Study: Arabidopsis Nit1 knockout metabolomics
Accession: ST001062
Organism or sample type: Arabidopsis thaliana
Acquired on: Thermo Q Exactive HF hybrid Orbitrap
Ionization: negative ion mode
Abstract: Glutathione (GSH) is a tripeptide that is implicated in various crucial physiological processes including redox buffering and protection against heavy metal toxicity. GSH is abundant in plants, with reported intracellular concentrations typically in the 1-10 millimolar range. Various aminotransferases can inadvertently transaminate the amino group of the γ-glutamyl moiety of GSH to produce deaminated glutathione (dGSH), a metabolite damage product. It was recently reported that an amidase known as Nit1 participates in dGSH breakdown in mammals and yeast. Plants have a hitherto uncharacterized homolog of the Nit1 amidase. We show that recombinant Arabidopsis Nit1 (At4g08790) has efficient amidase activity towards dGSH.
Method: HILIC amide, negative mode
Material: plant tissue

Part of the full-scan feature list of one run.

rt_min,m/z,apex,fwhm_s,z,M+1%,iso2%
2.09,282.9023,3.5e5,8,-,-,-
2.09,415.1977,2.8e5,3,-,-,-
2.09,854.2639,2.5e5,4,-,-,-
2.11,91.0024,1.4e6,17,-,-,-
2.11,155.8732,2.7e5,17,-,-,-
2.13,239.0924,3.0e5,4,-,-,-
2.15,415.0998,4.1e6,5,-,-,-
2.17,430.1721,1.2e6,5,1,22,-
2.17,62.5876,7.9e5,4,-,-,-
2.17,61.3949,7.2e5,4,-,-,-
2.17,416.1031,6.8e5,5,-,-,-
2.17,446.1309,4.7e5,4,-,-,-
2.17,579.1480,3.7e5,4,-,-,-
2.17,126.9039,3.0e5,4,-,-,-
2.17,299.8925,2.8e5,5,-,-,-
2.17,306.0104,2.4e5,3,-,-,-
2.19,62.9840,3.3e6,9,-,-,-
2.19,431.1923,2.6e6,3,-,-,-
2.19,210.0251,1.5e6,6,-,-,-
2.19,112.0479,4.8e5,3,-,-,-
2.20,147.0289,2.3e6,7,-,-,-
2.20,112.0455,1.2e6,3,-,-,-
2.20,329.0880,1.1e6,4,-,-,-
2.20,162.9130,4.3e5,3,-,-,-
2.20,324.0574,3.2e5,6,-,-,-
2.21,61.3961,7.3e5,6,-,-,-
2.22,186.9051,4.0e6,7,-,-,-
2.22,159.8859,3.3e6,6,-,-,-
2.22,161.8837,1.9e6,7,-,-,-
2.22,188.9033,1.7e6,11,-,-,-
2.22,134.8640,4.4e5,2,-,-,-
2.22,89.0231,4.3e5,4,-,-,-
2.22,182.8924,3.0e5,6,-,-,-
2.23,248.8936,3.1e6,7,-,-,-
2.23,359.0782,1.1e6,5,-,-,-
2.23,163.8812,4.8e5,3,-,-,-
2.23,383.0735,3.6e5,6,-,-,-
2.25,174.0400,3.5e6,12,-,-,-
2.25,84.0078,9.1e5,12,-,-,-
2.25,99.0076,3.4e5,10,-,-,-
2.26,237.0363,1.9e6,12,-,-,-
2.26,87.0075,1.6e6,12,-,-,-
2.26,61.3973,1.1e6,3,-,-,-
2.26,62.5850,1.1e6,2,-,-,-
2.26,61.5802,7.0e5,5,-,-,-
2.26,62.3977,6.9e5,6,-,-,-
2.27,410.1671,7.4e5,7,-,-,-
2.27,254.0154,5.9e5,4,-,-,-
2.27,420.1515,2.6e6,6,1,23,-
2.27,175.0434,3.6e5,7,-,-,-
2.28,61.5810,5.3e5,5,-,-,-
2.31,61.3987,9.2e5,6,-,-,-
2.31,326.1095,4.7e5,6,-,-,-
2.33,265.9122,1.1e6,9,-,-,-
2.33,442.0930,4.4e5,4,-,-,-
2.33,269.0305,3.8e5,9,-,-,-
2.34,396.1051,3.4e6,4,-,-,-
2.34,448.1102,2.3e6,9,1,21,-
2.34,263.0159,2.0e6,29,-,-,-
2.34,241.9112,8.6e5,4,-,-,-
2.34,164.9372,4.3e5,4,-,-,-
2.35,103.9190,4.6e5,3,-,-,-
2.37,412.0824,8.9e5,6,-,-,-
2.37,397.1084,7.0e5,5,-,-,-
2.37,282.9025,4.8e5,4,-,-,-
2.37,741.4740,4.6e5,2,-,-,-
2.39,293.1668,5.3e5,3,-,-,-
2.40,415.0821,4.1e5,3,-,-,-
2.40,62.2498,7.3e5,4,-,-,-
2.40,162.9129,5.9e5,4,-,-,-
2.41,61.7258,7.1e5,5,-,-,-
2.42,446.1671,8.1e5,2,-,-,-
2.42,399.1047,7.6e5,6,-,-,-
2.42,424.1369,5.1e5,4,-,-,-
2.46,115.9195,6.0e5,4,-,-,-
2.47,182.0451,1.5e6,10,-,-,-
2.47,62.5850,9.3e5,3,-,-,-
2.48,432.1878,1.3e6,4,-,-,-
2.48,286.8969,5.2e5,3,-,-,-
2.48,241.8916,2.5e5,10,-,-,-
2.48,303.8870,2.4e5,3,-,-,-
2.49,480.1363,4.1e6,7,1,27,4
2.49,103.9190,6.5e5,4,-,-,-
2.50,175.0240,7.5e5,5,-,-,-
2.51,430.1723,2.7e5,3,-,-,-
2.51,432.1552,2.5e5,4,-,-,-
2.53,346.0781,4.0e6,5,1,16,-
2.53,62.5873,1.6e6,4,-,-,-
2.53,61.3952,1.6e6,6,-,-,-
2.53,173.0085,5.3e5,3,-,-,-
2.56,124.9829,1.7e6,27,-,-,-
2.56,415.0999,7.6e5,5,-,-,-
2.57,61.3955,1.7e6,3,-,-,-
2.57,241.9109,1.4e6,4,-,-,-
2.58,425.0690,2.6e6,10,1,10,-
2.58,247.8923,4.6e5,9,-,-,-
2.59,336.0575,2.6e6,5,1,10,-
2.59,269.9066,1.5e6,5,-,-,-
2.59,362.0732,1.4e6,10,-,-,-
2.59,241.8916,2.7e5,9,-,-,-
